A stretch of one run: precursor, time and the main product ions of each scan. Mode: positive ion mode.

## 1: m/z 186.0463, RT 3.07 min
184.0027 | 6
181.9906 | 11
177.9965 | 6
175.0042 | 6
163.9763 | 9
151.0044 | 10
150.0660 | 7
149.0590 | 30
147.9855 | 7
143.0721 | 10
141.1094 | 8
130.0693 | 7
128.0330 | 6
126.0374 | 33
121.0641 | 32
108.0523 | 15
107.0481 | 100
94.9825 | 6

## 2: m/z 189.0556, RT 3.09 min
187.0603 | 76
186.0573 | 21
177.0597 | 13
176.0469 | 13
171.1020 | 11
168.0440 | 12
160.1038 | 12
153.0900 | 16
149.0583 | 22
148.0218 | 12
143.0709 | 19
128.0319 | 100
127.0393 | 78
126.0360 | 40
113.0842 | 12
109.1009 | 12
107.0489 | 25
100.0306 | 12

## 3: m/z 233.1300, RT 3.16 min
231.1400 | 49
225.0476 | 55
220.0511 | 52
207.0343 | 100
197.1175 | 57
191.9602 | 64
189.1087 | 47
184.0742 | 46
181.0787 | 67
177.0493 | 51
171.0293 | 47
164.9728 | 46
159.9756 | 50
130.9994 | 51
123.0423 | 49
121.0657 | 56
120.0780 | 54
112.9955 | 62

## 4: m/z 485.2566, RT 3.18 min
485.2497 | 100
483.2527 | 23
435.1967 | 11
372.1698 | 8
322.8914 | 8
303.1376 | 7
299.9927 | 7
291.1349 | 11
279.0586 | 11
275.1145 | 12
265.1328 | 19
232.1062 | 10
223.0267 | 11
211.1426 | 11
209.1282 | 8
183.1492 | 7
180.0426 | 16
138.1324 | 7

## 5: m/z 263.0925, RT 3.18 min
263.0888 | 100
261.1254 | 14
255.0469 | 8
250.1255 | 8
245.0463 | 8
223.0311 | 7
216.0778 | 7
211.1418 | 7
205.0155 | 13
193.0730 | 7
187.0018 | 7
182.0385 | 8
178.0119 | 7
152.9505 | 8
134.9608 | 7
132.0516 | 7
129.9740 | 8
120.0814 | 7

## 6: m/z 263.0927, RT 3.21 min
261.1203 | 100
251.0675 | 61
246.1067 | 39
241.1244 | 45
241.0100 | 53
237.0164 | 39
207.0325 | 39
205.0161 | 64
201.0995 | 45
188.0402 | 40
179.0330 | 54
172.9948 | 42
163.9800 | 41
155.0825 | 51
149.0164 | 40
136.0737 | 63
121.0657 | 98
117.9849 | 38

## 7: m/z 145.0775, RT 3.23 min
145.0770 | 100
128.0489 | 27
128.0145 | 13
127.0413 | 14
126.9673 | 12
124.0145 | 11
121.0183 | 15
116.0602 | 16
112.0200 | 23
107.0492 | 18
106.0729 | 12
106.0022 | 22
104.0067 | 28
103.0549 | 12
103.0145 | 12
101.9487 | 16
95.0893 | 13
91.0499 | 12

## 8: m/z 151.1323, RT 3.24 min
151.1299 | 36
148.1092 | 8
141.0457 | 11
136.1040 | 19
135.1027 | 100
134.0970 | 25
133.0116 | 12
132.0027 | 18
128.9845 | 8
128.0595 | 10
126.0317 | 10
120.0805 | 8
107.0714 | 10
106.0708 | 11
105.0707 | 28
103.0519 | 18
92.0649 | 9
91.0566 | 10

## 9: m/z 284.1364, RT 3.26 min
284.1365 | 100
267.1122 | 45
250.1048 | 25
249.1019 | 61
238.1047 | 17
237.1019 | 13
229.2167 | 9
222.9993 | 22
221.1079 | 38
220.0098 | 9
209.1069 | 29
206.0925 | 19
205.0815 | 32
182.0804 | 24
163.0446 | 9
152.9658 | 9
105.0670 | 24
103.0570 | 10

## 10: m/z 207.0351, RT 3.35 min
197.0603 | 32
189.0181 | 63
184.0874 | 32
183.1518 | 32
182.0625 | 34
182.0172 | 37
175.0845 | 43
167.1477 | 31
166.0945 | 29
165.1365 | 100
165.0650 | 68
164.0719 | 89
162.0718 | 37
161.0716 | 30
161.0448 | 29
157.0991 | 31
152.0657 | 35
143.0596 | 68

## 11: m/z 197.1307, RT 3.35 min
195.0934 | 24
184.0921 | 33
181.1313 | 25
176.9780 | 24
165.1370 | 22
158.0824 | 44
157.0749 | 38
154.1002 | 27
154.0728 | 100
152.0603 | 22
140.0525 | 29
139.9857 | 35
130.0701 | 30
125.0684 | 24
121.0593 | 31
118.0607 | 23
116.9712 | 41
107.0508 | 25

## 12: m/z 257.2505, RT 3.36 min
257.2525 | 32
248.1906 | 22
248.1269 | 100
239.1232 | 35
237.0932 | 22
230.1185 | 25
225.1822 | 23
202.0943 | 21
198.0502 | 21
192.0265 | 21
174.0409 | 21
169.0054 | 20
154.0755 | 23
149.1283 | 25
143.0692 | 22
136.1144 | 23
121.0702 | 28
99.0441 | 21

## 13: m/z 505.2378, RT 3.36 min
505.2313 | 37
489.2393 | 12
477.2432 | 5
332.1186 | 12
331.1155 | 99
315.1128 | 6
314.1093 | 22
313.1053 | 100
304.1228 | 5
303.1245 | 42
296.1022 | 9
295.0947 | 34
286.1158 | 8
285.1124 | 24
268.1076 | 7
267.1005 | 31
250.0968 | 7
249.0892 | 15

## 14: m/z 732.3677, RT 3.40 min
541.2352 | 25
540.2308 | 100
525.1949 | 18
523.2215 | 54
522.2186 | 76
521.2045 | 17
349.1105 | 26
348.1071 | 93
331.2125 | 18
331.1015 | 16
330.0979 | 63
314.0881 | 19
312.0876 | 49
311.0651 | 26
288.0768 | 14
287.0705 | 18
283.0691 | 14
233.1219 | 14

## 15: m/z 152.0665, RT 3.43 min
150.1269 | 100
148.9776 | 7
148.1068 | 5
136.1059 | 17
135.1038 | 50
135.0692 | 5
134.0960 | 40
129.0094 | 5
125.0862 | 5
122.0905 | 5
122.0180 | 5
121.0812 | 6
120.0803 | 8
110.9748 | 5
107.0758 | 6
106.0790 | 5
105.0689 | 11
103.0570 | 6

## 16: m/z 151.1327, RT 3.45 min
151.1303 | 28
149.0311 | 5
137.1122 | 5
136.1068 | 17
135.1035 | 100
134.0952 | 22
133.0644 | 5
131.0587 | 6
123.1042 | 6
122.0942 | 5
120.0794 | 8
107.0464 | 5
106.0697 | 6
105.0686 | 14
104.0574 | 5
104.0047 | 5
103.0550 | 7
92.0573 | 5

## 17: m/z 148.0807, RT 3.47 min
142.0307 | 16
136.1074 | 15
135.1046 | 97
134.0959 | 100
132.0019 | 19
130.0713 | 18
124.0124 | 28
122.0950 | 17
121.0264 | 24
120.0772 | 18
118.0693 | 16
116.9711 | 16
113.0252 | 25
112.9913 | 16
107.0879 | 21
107.0508 | 25
106.0627 | 18
106.0176 | 15

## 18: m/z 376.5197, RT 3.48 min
365.9962 | 10
357.0247 | 7
345.1283 | 21
341.0896 | 7
333.1348 | 11
313.1076 | 10
311.9501 | 9
299.1042 | 7
298.1825 | 8
247.1664 | 9
240.0934 | 8
235.1170 | 13
217.0873 | 7
216.0870 | 100
213.0956 | 7
199.0531 | 8
188.9146 | 8
174.0750 | 8

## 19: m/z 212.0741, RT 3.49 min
196.0947 | 9
195.0911 | 100
194.0856 | 3
193.0758 | 5
185.0712 | 6
183.1440 | 4
179.0688 | 3
168.1375 | 3
168.0786 | 5
167.0609 | 7
154.0737 | 4
142.0663 | 4
140.0506 | 5
138.1319 | 3
123.0358 | 2
115.0540 | 6
114.0907 | 4
98.0604 | 3

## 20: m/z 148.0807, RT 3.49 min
146.0770 | 9
142.0142 | 9
135.1032 | 100
134.0984 | 42
132.0106 | 9
131.0679 | 8
130.0629 | 24
124.0157 | 11
121.0023 | 9
120.0768 | 8
114.0303 | 8
112.9913 | 10
107.0817 | 12
106.0647 | 8
106.0042 | 9
103.0550 | 11

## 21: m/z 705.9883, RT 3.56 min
705.9839 | 25
695.9826 | 8
672.2524 | 12
646.0184 | 16
644.0078 | 100
641.3314 | 8
640.9787 | 8
602.0172 | 24
562.5896 | 7
545.5115 | 9
516.8558 | 8
502.5458 | 9
488.5071 | 8
481.0101 | 8
457.7590 | 9
389.4401 | 10
351.9924 | 8
143.0763 | 9

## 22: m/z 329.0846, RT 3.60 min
329.0820 | 82
327.2207 | 13
327.1712 | 8
327.1398 | 9
319.0945 | 61
306.1877 | 9
302.0872 | 12
301.0858 | 100
284.0781 | 11
283.0741 | 82
268.1092 | 9
267.1127 | 11
223.0174 | 8
188.0239 | 8
177.0997 | 8
177.0199 | 12
154.0200 | 12
136.0039 | 21

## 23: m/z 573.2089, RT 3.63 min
453.0447 | 15
423.0631 | 13
404.9113 | 16
381.0380 | 13
369.9932 | 14
365.1361 | 13
347.0897 | 40
338.0676 | 13
330.0948 | 25
329.1837 | 13
329.0812 | 100
327.2262 | 18
319.0957 | 32
302.0864 | 18
301.0849 | 44
283.0767 | 29
243.0629 | 13
240.9668 | 13

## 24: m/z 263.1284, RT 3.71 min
244.1563 | 53
241.1407 | 54
240.0595 | 58
226.9326 | 52
219.0074 | 55
216.1072 | 48
207.0298 | 100
195.0165 | 50
189.0186 | 54
180.9501 | 63
172.0042 | 46
165.0164 | 53
163.9903 | 57
136.0726 | 64
130.0652 | 62
128.9711 | 55
112.9638 | 54
105.0698 | 60

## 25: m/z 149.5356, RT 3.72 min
146.1035 | 8
143.0715 | 4
142.0687 | 6
136.1423 | 7
136.1081 | 13
135.1034 | 100
134.0957 | 23
132.0027 | 6
121.0872 | 6
120.0810 | 10
118.0712 | 5
115.0527 | 5
110.9738 | 8
110.0094 | 5
106.0702 | 5
105.0715 | 27
103.0506 | 6
100.9626 | 7

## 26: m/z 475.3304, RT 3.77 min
468.5563 | 25
453.0526 | 26
452.5555 | 29
451.1746 | 28
433.1400 | 54
415.0783 | 25
319.0965 | 39
307.1218 | 25
301.0878 | 80
283.0752 | 43
267.1092 | 100
264.0980 | 26
245.0777 | 29
233.1354 | 24
233.0729 | 31
225.0449 | 24
165.9407 | 29
157.0201 | 29

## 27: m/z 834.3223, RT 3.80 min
591.1912 | 30
590.1899 | 62
589.1716 | 9
543.1703 | 16
542.1715 | 8
366.0862 | 7
365.0849 | 23
364.0811 | 60
347.0604 | 12
346.0698 | 100
345.0516 | 56
319.0927 | 21
319.0569 | 15
317.0587 | 30
301.0852 | 26
301.0466 | 7
299.0457 | 18
283.0751 | 14

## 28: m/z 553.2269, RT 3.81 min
551.2215 | 100
533.2095 | 19
414.1716 | 11
386.1540 | 19
371.1080 | 12
328.1119 | 18
327.1096 | 72
325.1124 | 36
309.0965 | 16
307.1101 | 27
306.1178 | 21
290.1004 | 10
289.0910 | 29
267.1051 | 19
264.1031 | 11
245.1248 | 11
228.0824 | 10
162.0314 | 18

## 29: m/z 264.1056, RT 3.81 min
246.1372 | 18
245.1255 | 100
228.0784 | 22
199.0596 | 37
190.0570 | 32
187.0114 | 20
169.0567 | 31
160.0515 | 47
154.0739 | 52
153.0639 | 31
147.0248 | 18
138.0560 | 37
130.0645 | 19
129.0507 | 34
120.0796 | 40
120.0432 | 25
117.0573 | 15
109.0783 | 21

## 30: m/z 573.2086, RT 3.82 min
528.1928 | 9
527.1924 | 29
349.0995 | 6
348.0920 | 19
347.0880 | 47
330.0815 | 22
329.0782 | 100
328.2308 | 6
327.2291 | 7
327.0827 | 9
321.1088 | 7
320.1019 | 6
319.0984 | 71
303.0809 | 7
302.0893 | 19
301.0863 | 74
284.0783 | 7
283.0730 | 25

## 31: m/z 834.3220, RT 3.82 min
592.1968 | 11
591.1893 | 33
590.1891 | 92
543.1621 | 13
529.4691 | 10
527.2048 | 10
365.0830 | 11
364.0807 | 76
348.0776 | 11
347.0726 | 28
346.0694 | 100
341.0602 | 8
319.0925 | 17
317.0559 | 9
301.0874 | 45
284.0732 | 11
283.0759 | 19
240.0873 | 9

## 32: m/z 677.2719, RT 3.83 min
622.0195 | 19
563.1614 | 19
487.9399 | 16
481.5471 | 17
452.3293 | 16
451.1523 | 23
433.1411 | 100
431.0049 | 16
329.0647 | 17
319.0957 | 24
303.1240 | 21
302.0878 | 22
301.0841 | 60
283.0708 | 26
267.1082 | 29
241.0133 | 18
228.9488 | 16
207.0284 | 17

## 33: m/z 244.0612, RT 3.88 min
244.0578 | 100
217.1335 | 18
207.1443 | 7
182.1192 | 7
180.1249 | 7
176.0657 | 7
173.0760 | 8
172.1154 | 8
162.1249 | 7
160.0713 | 7
160.0436 | 7
154.0723 | 15
149.0797 | 7
125.0584 | 7
120.0794 | 33
109.0658 | 8
103.0526 | 8
98.0581 | 7

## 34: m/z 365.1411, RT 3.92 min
342.0201 | 84
331.0242 | 78
327.2296 | 68
323.1277 | 74
319.2009 | 83
317.1987 | 83
302.9542 | 75
297.1386 | 100
294.2299 | 79
260.9350 | 69
249.0535 | 74
246.9880 | 78
243.0101 | 75
200.0961 | 78
191.9768 | 70
177.9164 | 74
165.0573 | 69
146.0697 | 70

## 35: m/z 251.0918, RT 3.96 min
251.0895 | 100
249.1085 | 35
240.0040 | 9
236.0769 | 9
231.0664 | 8
228.0402 | 8
223.0293 | 8
218.1100 | 9
207.0315 | 16
189.0186 | 17
187.0891 | 9
183.1062 | 8
173.0692 | 8
169.0623 | 14
165.9970 | 8
163.0893 | 9
116.9905 | 15
101.0086 | 8

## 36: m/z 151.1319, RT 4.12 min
151.1292 | 31
149.0725 | 8
141.0436 | 6
138.0391 | 8
136.1065 | 15
135.1046 | 100
134.9395 | 6
134.0962 | 38
134.0697 | 6
131.9992 | 11
121.0834 | 7
120.0812 | 13
115.0592 | 7
112.0098 | 6
107.0470 | 6
105.0703 | 10
96.0564 | 8
94.0695 | 7

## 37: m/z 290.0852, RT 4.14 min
284.9408 | 67
247.0309 | 70
233.1385 | 100
227.1726 | 72
222.0100 | 65
199.1178 | 85
197.9876 | 68
191.0158 | 73
183.0175 | 77
180.9945 | 64
177.0866 | 77
164.9960 | 68
160.9842 | 74
152.0149 | 86
144.1068 | 85
128.8965 | 86
120.0432 | 89
111.0535 | 68

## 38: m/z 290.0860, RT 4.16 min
249.1145 | 99
233.0261 | 73
210.0331 | 83
206.9268 | 74
205.0417 | 100
204.0326 | 85
197.1261 | 64
193.0522 | 64
191.0185 | 81
183.0121 | 85
179.0029 | 76
170.0419 | 87
157.0218 | 66
147.0842 | 73
141.0388 | 74
130.0651 | 65
122.0643 | 69
105.0710 | 69

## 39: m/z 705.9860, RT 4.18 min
705.9868 | 15
685.9754 | 12
645.0004 | 16
644.0044 | 100
623.0282 | 11
608.5585 | 10
602.0171 | 12
591.1192 | 9
583.9846 | 10
558.0303 | 12
537.0845 | 11
485.0693 | 12
483.5058 | 12
469.7892 | 11
467.5489 | 11
398.0371 | 12
380.8324 | 12
352.8742 | 9

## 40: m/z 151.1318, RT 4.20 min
151.1312 | 31
149.1330 | 7
148.1095 | 7
136.1051 | 19
135.1030 | 100
135.0402 | 7
134.9768 | 7
134.0949 | 58
130.9563 | 7
122.0929 | 7
120.0826 | 7
112.0056 | 7
107.0721 | 6
106.0648 | 8
105.0686 | 27
105.0302 | 7
103.0551 | 9
92.0593 | 9

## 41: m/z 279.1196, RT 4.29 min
257.0599 | 12
236.1504 | 9
232.1154 | 12
231.1122 | 100
225.0417 | 16
218.1572 | 9
218.0484 | 10
208.0326 | 16
207.0362 | 25
195.0527 | 9
186.0910 | 9
158.0585 | 9
156.0806 | 8
147.0891 | 11
131.0520 | 12
120.0760 | 10
103.0523 | 12
91.0544 | 14

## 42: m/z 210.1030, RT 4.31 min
203.8296 | 54
190.0845 | 68
184.1500 | 71
183.1333 | 55
182.0844 | 54
168.0212 | 66
165.1341 | 74
164.1102 | 58
162.0288 | 55
161.9250 | 54
155.1529 | 100
154.0707 | 53
146.9974 | 52
133.0669 | 59
130.9996 | 50
116.9712 | 63
116.9499 | 63
115.0570 | 55

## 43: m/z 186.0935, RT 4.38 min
186.0920 | 46
175.0586 | 29
174.0804 | 26
172.0618 | 46
170.0661 | 48
168.9848 | 25
161.0604 | 100
152.0561 | 83
147.0698 | 28
146.9323 | 24
144.0803 | 42
143.9896 | 25
143.0470 | 41
141.9977 | 24
139.0588 | 25
130.0629 | 25
126.0382 | 45
101.9476 | 33

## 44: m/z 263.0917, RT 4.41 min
261.0956 | 4
210.1255 | 4
207.0290 | 4
203.0900 | 15
202.0862 | 100
200.0569 | 4
191.0883 | 6
190.0854 | 10
184.0745 | 7
172.0734 | 10
160.0741 | 27
158.0951 | 14
157.0877 | 9
156.0807 | 7
143.0709 | 16
142.0644 | 7
132.0787 | 7
130.0667 | 13

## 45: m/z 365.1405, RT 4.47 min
365.1375 | 100
363.1314 | 10
339.2326 | 10
327.2083 | 10
326.2155 | 13
324.2451 | 10
318.0538 | 10
305.1163 | 14
303.0930 | 10
289.1589 | 10
274.0615 | 10
256.9674 | 12
244.1005 | 10
228.1035 | 10
198.0381 | 10
195.0222 | 10
140.9467 | 10
134.0628 | 9

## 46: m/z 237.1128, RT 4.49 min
237.1099 | 100
235.0876 | 23
216.0049 | 10
212.0117 | 9
208.0949 | 12
208.0305 | 13
207.0888 | 12
207.0304 | 14
206.0809 | 38
197.9456 | 9
179.9637 | 11
136.0425 | 8
127.9628 | 8
124.0501 | 12
123.0393 | 22
116.9992 | 8
112.9914 | 8
104.0149 | 8

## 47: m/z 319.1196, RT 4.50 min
303.1122 | 56
298.0109 | 57
252.0873 | 54
242.0960 | 54
237.1117 | 52
223.1293 | 56
207.0337 | 93
205.0075 | 64
203.1141 | 62
190.0900 | 57
181.0975 | 78
181.0734 | 61
172.1113 | 53
171.0886 | 100
154.9464 | 60
154.0632 | 54
153.0004 | 53
151.0937 | 52

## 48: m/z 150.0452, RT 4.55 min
150.0433 | 6
136.1068 | 24
135.1037 | 100
134.0957 | 24
133.0662 | 13
131.0002 | 11
128.0236 | 7
126.9854 | 6
120.0781 | 15
118.0650 | 6
117.0745 | 6
112.9935 | 7
110.0073 | 6
108.9017 | 6
108.0829 | 7
107.0571 | 5
106.0716 | 6
105.0693 | 17

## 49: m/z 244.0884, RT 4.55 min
225.0455 | 82
213.1102 | 41
207.1026 | 61
207.0332 | 40
205.0388 | 37
193.0566 | 39
189.1310 | 84
189.0196 | 84
187.0679 | 42
178.0562 | 100
166.0227 | 39
162.9446 | 35
160.9539 | 37
141.0340 | 55
133.0692 | 35
128.0281 | 40
112.0288 | 44
105.0684 | 56

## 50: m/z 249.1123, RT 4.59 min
249.1086 | 100
247.0958 | 16
244.9564 | 6
217.0710 | 6
216.0518 | 6
212.0048 | 5
207.1474 | 6
203.1095 | 8
191.0651 | 9
191.0021 | 5
189.1473 | 7
153.0719 | 8
147.9569 | 5
147.0191 | 6
145.0806 | 6
143.0740 | 8
131.0816 | 6
98.9728 | 5

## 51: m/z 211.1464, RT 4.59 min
211.1452 | 100
202.0661 | 13
186.0237 | 18
179.0625 | 15
177.0522 | 15
171.0374 | 16
170.0472 | 17
162.0086 | 15
158.0460 | 17
149.1076 | 15
149.0630 | 29
143.0692 | 16
138.1268 | 17
137.1124 | 13
125.9849 | 15
109.0992 | 16
107.0489 | 18
100.9906 | 19

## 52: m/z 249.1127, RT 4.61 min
232.0944 | 48
231.1022 | 50
227.0647 | 48
223.0105 | 42
222.0308 | 45
207.0300 | 87
205.0132 | 45
203.1025 | 46
194.9666 | 43
193.0096 | 44
191.0667 | 100
168.9201 | 42
146.9998 | 55
144.9991 | 51
136.0750 | 47
122.0665 | 64
119.0553 | 46
100.9946 | 54

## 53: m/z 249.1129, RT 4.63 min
249.1095 | 100
231.0957 | 19
224.9972 | 10
217.9721 | 11
208.0361 | 10
203.0983 | 10
196.1102 | 12
192.0763 | 10
191.0676 | 11
189.0214 | 10
188.9175 | 10
187.0348 | 12
182.0227 | 12
173.0474 | 10
171.0634 | 12
165.0804 | 10
125.0908 | 11
109.0638 | 10

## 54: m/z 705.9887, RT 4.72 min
685.9889 | 13
668.0028 | 9
645.0058 | 36
644.0063 | 100
642.9912 | 12
602.0291 | 13
569.5367 | 14
553.3533 | 12
551.9404 | 10
511.9139 | 12
468.2034 | 10
447.9005 | 10
394.0254 | 9
382.4616 | 9
362.9267 | 10
289.0879 | 9
254.0123 | 10
115.0357 | 10

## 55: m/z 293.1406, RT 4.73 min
293.1371 | 100
291.1955 | 12
291.1302 | 10
267.9942 | 10
260.0681 | 9
251.0584 | 10
215.0526 | 11
206.0290 | 10
194.8611 | 10
192.0570 | 11
189.0155 | 10
186.9858 | 11
176.0659 | 12
173.1417 | 12
158.9254 | 11
144.0015 | 9
105.0711 | 13
101.9489 | 10

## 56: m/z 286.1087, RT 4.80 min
286.1060 | 100
284.1184 | 6
269.1320 | 8
228.1050 | 11
223.2008 | 7
223.0135 | 9
210.0851 | 16
207.0300 | 6
192.0322 | 7
191.0929 | 8
182.1013 | 6
172.1036 | 7
163.1479 | 6
137.0635 | 6
131.0042 | 8
121.1010 | 12
105.0722 | 8
97.0400 | 6

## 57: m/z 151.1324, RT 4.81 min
151.1293 | 40
149.0677 | 4
136.1068 | 16
135.1030 | 100
134.0963 | 33
133.0898 | 4
132.0838 | 5
120.0795 | 12
118.0607 | 6
115.0591 | 7
113.9411 | 5
110.0116 | 5
106.0710 | 5
105.0679 | 17
105.0323 | 7
103.0551 | 5
92.0460 | 5
91.0519 | 5

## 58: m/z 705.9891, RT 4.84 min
645.0193 | 18
644.0073 | 100
622.1097 | 15
588.3790 | 14
581.9810 | 13
573.2806 | 13
555.9216 | 13
521.5042 | 13
518.0087 | 13
499.1435 | 12
451.9191 | 17
437.0082 | 13
398.9907 | 12
378.2039 | 12
333.9203 | 14
326.2299 | 12
308.9592 | 13
267.9742 | 18

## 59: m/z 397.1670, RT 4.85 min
357.0616 | 18
355.0606 | 29
339.0906 | 30
267.0646 | 11
266.0664 | 11
265.0347 | 11
249.0533 | 15
248.0573 | 9
245.0785 | 14
225.0433 | 46
208.0345 | 8
207.0322 | 57
190.0231 | 10
189.0220 | 47
178.0055 | 12
170.0479 | 100
106.0709 | 8
105.0705 | 17

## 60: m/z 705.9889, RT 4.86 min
704.1285 | 7
685.0372 | 7
645.0132 | 9
644.0074 | 100
539.1332 | 8
534.1224 | 24
533.1192 | 38
531.1098 | 7
512.1296 | 10
403.0480 | 7
397.6559 | 13
379.0849 | 23
362.0795 | 13
361.0716 | 24
309.0220 | 8
291.1418 | 9
196.0366 | 13
195.0390 | 84

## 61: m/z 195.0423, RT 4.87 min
195.0388 | 100
193.0801 | 6
166.9933 | 3
165.1340 | 3
161.0346 | 5
136.9165 | 5
136.1120 | 4
134.0649 | 4
133.0575 | 3
110.0657 | 6
109.0097 | 5
106.0723 | 5
105.0694 | 4

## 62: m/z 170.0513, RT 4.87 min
166.9959 | 7
165.9917 | 13
165.0228 | 10
163.0121 | 12
160.0411 | 10
148.9849 | 10
147.9813 | 18
146.0324 | 9
145.0318 | 14
133.0644 | 8
127.0503 | 9
118.9843 | 7
116.9991 | 20
106.0773 | 17
105.0698 | 100
103.0521 | 27
92.9992 | 6
91.0510 | 13

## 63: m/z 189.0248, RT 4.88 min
186.9855 | 20
176.1211 | 24
171.0502 | 21
170.0482 | 100
165.9883 | 23
150.1361 | 22
149.9581 | 24
149.0725 | 25
148.0729 | 20
147.9754 | 23
147.0014 | 19
144.9960 | 19
139.0063 | 21
132.0517 | 21
132.0288 | 24
123.0843 | 21
105.9417 | 18
105.0697 | 52

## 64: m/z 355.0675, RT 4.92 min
353.1531 | 29
353.0658 | 49
339.0934 | 43
338.0605 | 23
337.0529 | 28
223.0046 | 100
220.9953 | 26
205.0793 | 34
204.9952 | 74
200.9737 | 28
189.0174 | 29
183.9663 | 22
181.0128 | 35
179.0007 | 40
176.9859 | 31
162.9797 | 31
158.9830 | 25
105.0698 | 100

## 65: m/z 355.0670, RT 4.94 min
353.1563 | 29
353.0633 | 29
337.0502 | 71
325.1163 | 33
225.0051 | 30
223.0044 | 100
221.0096 | 33
207.0341 | 33
203.0687 | 25
203.0034 | 24
191.0072 | 30
188.9958 | 30
181.0141 | 33
179.0015 | 78
173.0537 | 30
169.0597 | 25
162.9831 | 27
105.0701 | 80

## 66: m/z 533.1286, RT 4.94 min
531.0941 | 43
452.0641 | 31
446.0395 | 31
385.1379 | 30
383.1201 | 36
361.0764 | 29
346.1502 | 100
339.0877 | 29
248.1036 | 83
243.1112 | 45
228.1024 | 97
207.0310 | 27
205.0901 | 32
195.0396 | 28
189.0207 | 58
188.0806 | 40
145.0773 | 40
105.0689 | 34

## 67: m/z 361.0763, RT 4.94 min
359.1358 | 33
359.0630 | 39
343.1100 | 20
341.1214 | 33
325.1048 | 17
324.1167 | 32
323.1137 | 44
227.0771 | 36
227.0034 | 23
224.1024 | 14
209.0700 | 46
195.0405 | 15
191.0561 | 25
174.0565 | 17
170.9774 | 17
133.0659 | 25
106.0731 | 16
105.0696 | 100

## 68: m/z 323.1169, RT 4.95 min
305.0987 | 7
246.0882 | 10
229.0361 | 8
225.0421 | 25
211.0238 | 7
209.0636 | 12
208.0330 | 12
207.0325 | 29
191.0505 | 10
190.0285 | 13
189.0227 | 35
174.0587 | 10
173.0563 | 100
172.0459 | 23
171.0514 | 24
170.0476 | 59
106.0731 | 14
105.0683 | 33

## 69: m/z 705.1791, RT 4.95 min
645.0090 | 15
644.1115 | 7
644.0071 | 100
575.0971 | 7
534.1168 | 7
533.1151 | 8
527.1144 | 8
441.3161 | 7
423.0674 | 7
421.0699 | 11
379.0815 | 10
362.0738 | 13
361.0690 | 38
335.1221 | 7
303.0062 | 7
203.0375 | 9
196.0405 | 14
195.0389 | 69

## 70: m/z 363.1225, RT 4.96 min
361.1211 | 28
361.0725 | 18
345.1057 | 12
325.1063 | 15
286.9599 | 10
248.0997 | 12
229.0740 | 16
225.0428 | 11
215.0786 | 11
207.0311 | 11
195.0378 | 14
189.0232 | 11
170.0493 | 16
151.1156 | 11
133.0636 | 40
106.0740 | 25
105.0698 | 100
103.0520 | 21

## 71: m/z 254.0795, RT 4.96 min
254.0758 | 100
236.0648 | 30
232.0630 | 17
231.0599 | 55
213.0508 | 46
209.0104 | 14
208.1194 | 15
207.0359 | 46
195.0384 | 54
190.0241 | 15
189.0220 | 62
182.0333 | 15
169.0587 | 24
151.0497 | 16
149.1356 | 14
141.0293 | 17
106.0750 | 13
105.0689 | 22

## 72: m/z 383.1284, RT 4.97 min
383.1262 | 18
365.1122 | 23
363.1144 | 16
359.1314 | 24
341.1218 | 28
341.0945 | 17
340.0896 | 46
339.0894 | 80
324.1165 | 18
323.1122 | 19
233.0572 | 21
227.0798 | 17
225.0425 | 39
208.0355 | 17
207.0318 | 100
189.0224 | 76
133.0619 | 16
105.0700 | 37

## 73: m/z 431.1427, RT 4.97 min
393.1091 | 12
365.1135 | 11
340.0952 | 20
339.0904 | 26
299.0819 | 22
282.0716 | 26
281.0692 | 93
279.0552 | 15
243.0568 | 11
227.0365 | 11
226.0461 | 11
225.0430 | 37
218.0454 | 10
208.0381 | 15
207.0324 | 100
189.0218 | 71
163.1124 | 11
158.0532 | 11

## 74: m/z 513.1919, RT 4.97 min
495.1782 | 20
381.1304 | 25
379.0837 | 33
365.1244 | 42
364.1182 | 65
363.1143 | 35
362.0734 | 37
361.1288 | 23
361.0699 | 100
359.1261 | 25
345.1092 | 21
305.1092 | 20
283.1161 | 22
225.0406 | 21
207.0329 | 59
195.0360 | 40
189.0199 | 58
105.0698 | 35

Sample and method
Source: Actinomyces meyeri
Mass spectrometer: maXis
Run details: material: biofilm extract
Title: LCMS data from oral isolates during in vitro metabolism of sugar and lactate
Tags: oral bacteria
Repository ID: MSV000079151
